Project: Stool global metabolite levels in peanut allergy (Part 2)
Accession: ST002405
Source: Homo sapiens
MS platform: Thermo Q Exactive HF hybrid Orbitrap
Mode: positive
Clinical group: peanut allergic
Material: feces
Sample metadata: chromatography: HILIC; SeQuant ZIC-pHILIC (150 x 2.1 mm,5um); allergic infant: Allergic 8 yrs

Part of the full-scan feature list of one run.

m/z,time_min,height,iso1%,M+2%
206.0849,3.85,5.4e5,-,-
103.0871,3.85,3.8e5,-,-
472.2422,3.85,1.9e5,-,-
234.1346,3.85,1.9e5,-,-
173.0873,3.85,1.1e5,-,-
240.1342,3.87,6.7e5,-,-
410.3282,3.87,5.2e5,-,-
144.1023,3.87,2.6e5,-,-
186.1128,3.87,2.6e5,-,-
219.1126,3.87,2.5e5,-,-
152.0169,3.87,2.4e5,-,-
236.0918,3.87,2.3e5,-,-
229.1437,3.87,2.1e5,-,-
211.1331,3.87,2.0e5,-,-
252.1352,3.87,1.7e5,-,-
124.0761,3.87,1.4e5,-,-
244.0964,3.87,1.4e5,-,-
255.0641,3.87,1.3e5,-,-
189.1320,3.87,1.1e5,-,-
217.1549,3.92,7.6e5,-,-
201.0761,3.92,5.0e5,-,-
233.1494,3.92,3.3e5,-,-
131.1183,3.92,3.2e5,-,-
219.1134,3.92,2.6e5,-,-
170.0751,3.92,2.5e5,-,-
200.0920,3.92,1.6e5,-,-
198.1127,3.92,1.5e5,-,-
164.1075,3.92,1.1e5,-,-
238.0711,3.94,4.9e5,10,-
132.1025,3.94,4.0e5,-,-
154.0866,3.94,2.3e5,-,-
174.0586,3.94,1.5e5,-,-
141.1026,3.94,1.2e5,-,-
293.0625,3.96,3.1e5,18,-
369.2273,3.96,1.4e5,-,-
146.0817,3.96,1.3e5,-,-
324.1621,3.96,1.2e5,-,-
276.1793,3.96,1.2e5,-,-
241.0679,3.96,1.1e5,-,-
352.1405,3.96,1.1e5,-,-
168.1233,3.98,2.5e5,-,-
151.0967,3.98,2.0e5,-,-
255.0662,3.98,1.4e5,-,-
139.0183,3.98,1.2e5,-,-
354.2867,3.98,1.1e5,-,-
100.0942,4.01,5.8e5,-,-
310.1271,4.01,1.4e5,-,-
100.0579,4.03,7.5e5,-,-
201.0762,4.03,4.4e5,-,-
198.0764,4.03,3.8e5,-,-
175.0869,4.03,2.8e5,-,-
220.0897,4.03,2.7e5,-,-
131.1184,4.03,2.2e5,-,-
236.1118,4.03,2.2e5,-,-
236.0931,4.03,1.9e5,-,-
195.1233,4.03,1.9e5,-,-
472.2472,4.03,1.6e5,-,-
227.1286,4.03,1.5e5,-,-
243.0877,4.03,1.4e5,-,-
294.1532,4.03,1.4e5,-,-
202.1076,4.03,1.4e5,-,-
166.0868,4.03,1.3e5,-,-
209.1179,4.03,1.2e5,-,-
318.1925,4.03,1.1e5,-,-
183.1133,4.05,4.6e5,-,-
196.0972,4.05,4.4e5,-,-
213.1235,4.05,4.4e5,17,-
244.1176,4.05,4.3e5,-,-
236.1837,4.05,4.2e5,-,-
238.0719,4.05,4.2e5,-,-
268.1169,4.05,3.8e5,-,-
127.0394,4.05,3.3e5,-,-
226.1076,4.05,3.2e5,-,-
213.0990,4.05,2.4e5,-,-
272.0856,4.05,2.2e5,-,-
194.0816,4.05,2.2e5,-,-
185.0813,4.05,2.1e5,-,-
342.1562,4.05,1.8e5,-,-
86.0970,4.05,1.6e5,-,-
183.9885,4.05,1.3e5,-,-
318.1897,4.05,1.3e5,-,-
265.1175,4.05,1.2e5,-,-
240.1340,4.08,4.5e5,15,19
226.1078,4.08,3.3e5,-,-
231.1341,4.08,3.2e5,-,-
239.1399,4.08,2.8e5,-,-
201.1235,4.08,2.7e5,-,-
188.0921,4.08,1.5e5,-,-
261.1457,4.08,1.4e5,-,-
224.0920,4.08,1.4e5,-,-
345.1404,4.08,1.2e5,-,-
221.1207,4.08,1.2e5,-,-
174.0552,4.08,1.2e5,-,-
90.0556,4.08,1.1e5,-,-
225.0866,4.08,1.1e5,-,-
323.1611,4.10,7.3e5,-,-
110.0605,4.10,4.8e5,-,-
135.1019,4.10,4.7e5,-,-
101.0731,4.10,4.7e5,-,-
293.0642,4.10,3.1e5,-,-
211.1336,4.10,1.9e5,-,-
100.1122,4.10,1.8e5,-,-
289.1099,4.10,1.7e5,-,-
241.0693,4.10,1.6e5,-,-
99.8386,4.10,1.6e5,-,-
140.0343,4.10,1.3e5,-,-
120.0559,4.10,1.2e5,-,-
342.1529,4.12,1.6e5,-,-
208.0974,4.12,1.5e5,-,-
295.1653,4.12,1.5e5,-,-
151.0325,4.12,1.4e5,-,-
229.1440,4.12,1.1e5,-,-
203.0912,4.14,3.2e5,-,-
220.0904,4.14,1.8e5,-,-
217.0644,4.14,1.7e5,-,-
148.0793,4.14,1.3e5,-,-
90.0920,4.14,1.3e5,-,-
144.0660,4.14,1.3e5,-,-
167.0815,4.14,1.2e5,-,-
141.1025,4.16,5.6e5,-,-
268.1188,4.16,4.6e5,21,-
203.1390,4.16,1.4e5,-,-
169.1168,4.16,1.3e5,-,-
133.0974,4.16,1.2e5,-,-
244.0979,4.16,1.2e5,-,-
243.0865,4.16,1.2e5,-,-
204.1235,4.16,1.1e5,-,-
327.1058,4.19,1.8e5,-,-
101.0732,4.21,4.1e5,-,-
203.0919,4.21,3.9e5,-,-
165.0585,4.21,2.2e5,-,-
214.1066,4.21,2.0e5,-,-
334.1632,4.21,1.9e5,-,-
310.1300,4.21,1.8e5,-,-
100.0660,4.21,1.6e5,-,-
171.0654,4.21,1.1e5,-,-
222.0982,4.21,1.1e5,-,-
151.0969,4.23,5.4e5,-,-
201.1236,4.23,2.3e5,-,-
302.3040,4.23,2.0e5,-,-
175.1081,4.23,1.9e5,-,-
146.9808,4.23,1.6e5,-,-
100.0864,4.23,1.6e5,-,-
99.8386,4.23,1.6e5,-,-
198.1132,4.23,1.5e5,-,-
230.1015,4.23,1.5e5,-,-
183.9892,4.23,1.4e5,-,-
243.1350,4.23,1.4e5,-,-
100.3143,4.23,1.3e5,-,-
294.1561,4.23,1.2e5,-,-
100.1124,4.25,1.8e5,-,-
200.1481,4.25,1.6e5,-,-
158.1179,4.25,1.4e5,-,-
148.0793,4.25,1.2e5,-,-
281.1509,4.25,1.1e5,-,-
189.0692,4.25,1.1e5,-,-
168.1234,4.27,5.7e5,-,-
244.1185,4.27,3.7e5,-,-
151.0329,4.27,2.5e5,-,-
232.1534,4.27,1.6e5,-,-
288.2909,4.27,1.5e5,-,-
100.0944,4.29,7.4e5,-,-
188.0926,4.29,1.3e5,-,-
112.0396,4.29,1.2e5,-,-
174.0555,4.29,1.2e5,-,-
100.0948,4.31,5.3e5,-,-
231.1346,4.31,3.1e5,-,-
101.0731,4.31,2.5e5,-,-
302.3068,4.31,1.7e5,-,-
327.1091,4.31,1.6e5,-,-
216.1228,4.31,1.4e5,-,-
144.0659,4.31,1.4e5,-,-
237.1224,4.31,1.2e5,-,-
158.1182,4.31,1.1e5,-,-
197.0922,4.33,1.7e5,-,-
237.1244,4.33,1.3e5,-,-
222.0995,4.33,1.2e5,-,-
261.1434,4.33,1.1e5,-,-
116.0533,4.35,3.6e5,-,-
244.1183,4.35,3.6e5,-,-
74.0972,4.35,1.9e5,-,-
171.0767,4.35,1.1e5,-,-
182.0760,4.35,1.1e5,-,-
100.0939,4.38,2.9e5,-,-
134.0816,4.38,1.6e5,-,-
191.0854,4.38,1.4e5,-,-
133.0977,4.38,1.3e5,-,-
129.0664,4.38,1.3e5,-,-
132.0851,4.38,1.1e5,-,-
211.1078,4.40,2.7e5,-,-
238.1066,4.40,2.2e5,-,-
171.1496,4.40,2.0e5,-,-
232.1170,4.40,1.4e5,-,-
288.2883,4.40,1.4e5,-,-
86.0607,4.42,5.2e5,-,-
232.1549,4.42,1.9e5,-,-
228.1224,4.42,1.5e5,-,-
111.0558,4.42,1.5e5,-,-
220.1188,4.46,1.7e5,-,-
184.0972,4.48,7.0e5,8,-
135.1020,4.50,7.2e5,-,-
271.0818,4.50,6.3e5,-,-
201.0761,4.50,3.7e5,-,-
152.1287,4.50,1.9e5,-,-
180.0659,4.50,1.1e5,-,-
240.1345,4.53,5.4e5,-,-
238.1077,4.53,2.9e5,-,-
246.1327,4.53,1.6e5,-,-
72.0452,4.53,1.5e5,-,-
217.1181,4.53,1.4e5,-,-
230.1587,4.53,1.2e5,-,-
128.1073,4.53,1.1e5,-,-
181.0975,4.55,4.6e5,-,-
236.1841,4.55,4.3e5,-,-
217.0647,4.55,2.8e5,-,-
172.1084,4.55,2.1e5,-,-
228.1233,4.55,1.8e5,-,-
159.1132,4.57,6.2e5,-,-
236.1842,4.57,4.4e5,-,-
244.1182,4.57,3.1e5,-,-
306.1198,4.57,1.2e5,-,-
90.0749,4.57,1.2e5,-,-
194.0816,4.59,1.6e5,-,-
233.1500,4.61,4.1e5,-,-
246.1335,4.61,2.4e5,-,-
145.0499,4.61,2.0e5,-,-
216.1234,4.61,1.4e5,-,-
235.9124,4.63,1.4e5,-,-
98.0607,4.63,1.3e5,-,-
233.9158,4.65,1.9e5,-,-
127.0395,4.65,1.6e5,-,-
132.0852,4.65,1.4e5,-,-
306.1167,4.65,1.2e5,-,-
204.0693,4.67,3.5e5,-,-
252.1235,4.67,3.3e5,-,-
238.1077,4.67,3.1e5,13,-
218.1019,4.67,1.6e5,-,-
235.9141,4.67,1.1e5,-,-
263.1615,4.67,1.1e5,-,-
171.1131,4.69,5.3e5,-,-
252.1220,4.69,2.2e5,-,-
230.1028,4.69,2.1e5,-,-
144.0661,4.69,1.6e5,-,-
79.0219,4.69,1.5e5,-,-
224.0925,4.69,1.5e5,-,-
114.0555,4.69,1.5e5,-,-
233.9141,4.69,1.3e5,-,-
130.9669,4.69,1.1e5,-,-
130.0866,4.71,6.1e5,-,-
240.1350,4.71,3.6e5,-,-
231.1344,4.71,3.1e5,-,-
171.0768,4.71,2.7e5,-,-
213.0988,4.71,2.5e5,-,-
228.1239,4.71,2.4e5,-,-
123.0558,4.71,2.4e5,-,-
171.0656,4.71,2.2e5,-,-
113.0714,4.71,1.9e5,-,-
334.1664,4.71,1.7e5,-,-
232.1188,4.71,1.5e5,-,-
282.1349,4.71,1.4e5,-,-
201.1237,4.73,4.7e5,-,-
235.1192,4.73,4.2e5,-,-
191.0455,4.73,2.5e5,-,-
190.0865,4.73,2.2e5,-,-
90.0556,4.75,2.6e5,-,-
224.1287,4.75,1.3e5,-,-
190.0869,4.78,2.2e5,-,-
97.0403,4.78,1.9e5,-,-
224.0914,4.78,1.9e5,-,-
211.1082,4.80,4.3e5,-,-
348.2267,4.80,4.1e5,26,-
226.1078,4.80,2.9e5,-,-
269.1144,4.80,1.1e5,-,-
210.1130,4.82,4.1e5,-,-
154.0869,4.82,2.9e5,-,-
217.1185,4.82,2.8e5,-,-
201.0955,4.82,2.6e5,-,-
234.1337,4.82,1.8e5,-,-
232.1181,4.82,1.5e5,-,-
203.0918,4.82,1.2e5,-,-
201.0752,4.82,1.1e5,-,-
214.1077,4.84,6.1e5,7,-
348.2294,4.84,5.0e5,21,-
189.0761,4.84,2.5e5,-,-
95.0610,4.84,2.1e5,-,-
180.1023,4.84,2.0e5,-,-
175.1162,4.84,1.7e5,-,-
167.0932,4.84,1.4e5,-,-
200.1284,4.84,1.4e5,-,-
128.1076,4.86,1.2e5,-,-
303.1715,4.88,3.1e5,-,-
269.1735,4.88,2.1e5,-,-
97.0404,4.88,1.9e5,-,-
128.0537,4.88,1.5e5,-,-
227.1214,4.88,1.2e5,-,-
142.0867,4.90,3.7e5,-,-
167.0820,4.90,2.8e5,-,-
232.1548,4.90,2.7e5,-,-
162.0588,4.90,2.3e5,-,-
224.1284,4.90,1.9e5,-,-
319.1304,4.90,1.6e5,-,-
112.0874,4.90,1.2e5,-,-
282.1327,4.90,1.2e5,-,-
120.0659,4.93,1.7e5,-,-
258.1451,4.95,6.7e5,-,-
273.0956,4.95,2.3e5,-,-
269.1758,4.95,2.2e5,21,-
319.1272,4.95,1.9e5,-,-
304.2133,4.95,1.1e5,-,-
217.1189,4.97,2.3e5,-,-
263.1014,4.97,2.0e5,-,-
218.1029,4.99,3.2e5,-,-
202.1077,4.99,3.1e5,-,-
254.1013,4.99,3.0e5,-,-
273.0979,4.99,2.3e5,-,-
162.0764,4.99,2.2e5,-,-
170.0929,4.99,1.3e5,-,-
215.1394,5.01,7.2e5,8,-
218.1025,5.01,3.4e5,-,-
168.0772,5.01,2.2e5,-,-
200.1282,5.01,1.5e5,-,-
161.0925,5.04,2.5e5,-,-
193.1227,5.04,1.7e5,-,-
162.1128,5.06,2.6e5,-,-
230.1581,5.06,1.3e5,-,-
184.1086,5.06,1.2e5,-,-
224.1291,5.06,1.1e5,-,-
156.0658,5.08,7.1e5,-,-
182.0307,5.08,2.1e5,-,-
246.1691,5.08,1.4e5,-,-
234.0780,5.08,1.2e5,-,-
201.0764,5.08,1.2e5,-,-
238.1276,5.08,1.1e5,-,-
95.0612,5.08,1.1e5,-,-
204.1427,5.10,2.0e5,-,-
211.1332,5.10,1.9e5,-,-
145.0977,5.10,1.7e5,-,-
219.1337,5.10,1.5e5,-,-
138.0554,5.10,1.2e5,-,-
146.9807,5.12,2.3e5,-,-
210.0766,5.12,1.3e5,-,-
173.0813,5.14,2.0e5,-,-
142.0979,5.16,3.9e5,-,-
222.0772,5.16,1.5e5,-,-
188.0381,5.18,3.2e5,-,-
252.1243,5.18,1.6e5,-,-
227.1222,5.18,1.2e5,-,-
195.0655,5.18,1.1e5,-,-
227.1503,5.20,4.6e5,-,-
180.0659,5.20,3.2e5,-,-
222.0764,5.20,2.1e5,-,-
184.0973,5.22,5.5e5,-,-
198.0765,5.22,4.5e5,-,-
219.1341,5.22,2.3e5,-,-
125.0715,5.22,2.2e5,-,-
272.1230,5.22,1.8e5,-,-
116.0711,5.25,6.3e5,-,-
263.1025,5.25,4.7e5,26,-
226.1278,5.25,3.0e5,-,-
196.1185,5.25,2.9e5,-,-
192.1234,5.25,2.8e5,-,-
183.0769,5.25,2.4e5,-,-
125.0712,5.25,1.9e5,-,-
306.1532,5.25,1.3e5,-,-
124.0641,5.27,4.5e5,-,-
246.1710,5.27,1.9e5,-,-
205.1272,5.27,1.2e5,-,-
227.1510,5.29,4.2e5,-,-
236.1840,5.29,4.0e5,-,-
272.1254,5.29,2.1e5,-,-
288.1457,5.29,1.9e5,-,-
282.1173,5.29,1.7e5,-,-
283.1065,5.29,1.3e5,-,-
132.0482,5.29,1.3e5,-,-
265.1171,5.29,1.1e5,-,-
252.1080,5.31,2.0e5,-,-
140.0822,5.31,1.9e5,-,-
296.1144,5.31,1.7e5,-,-
282.1198,5.31,1.6e5,-,-
230.1396,5.31,1.4e5,-,-
211.1332,5.31,1.4e5,-,-
247.1280,5.31,1.4e5,-,-
206.0929,5.31,1.4e5,-,-
292.1405,5.31,1.2e5,-,-
265.1194,5.31,1.2e5,-,-
251.1040,5.33,2.2e5,-,-
157.0976,5.33,2.1e5,-,-
210.1339,5.33,2.0e5,-,-
252.1099,5.33,1.9e5,-,-
226.0709,5.33,1.7e5,-,-
224.1032,5.33,1.4e5,-,-
227.1227,5.33,1.3e5,-,-
193.1229,5.33,1.2e5,-,-
138.0554,5.33,1.1e5,-,-
226.1289,5.35,3.5e5,-,-
248.1502,5.35,3.3e5,-,-
132.1024,5.35,2.8e5,-,-
229.1177,5.35,2.7e5,-,-
139.0505,5.35,2.2e5,-,-
143.0819,5.35,2.2e5,-,-
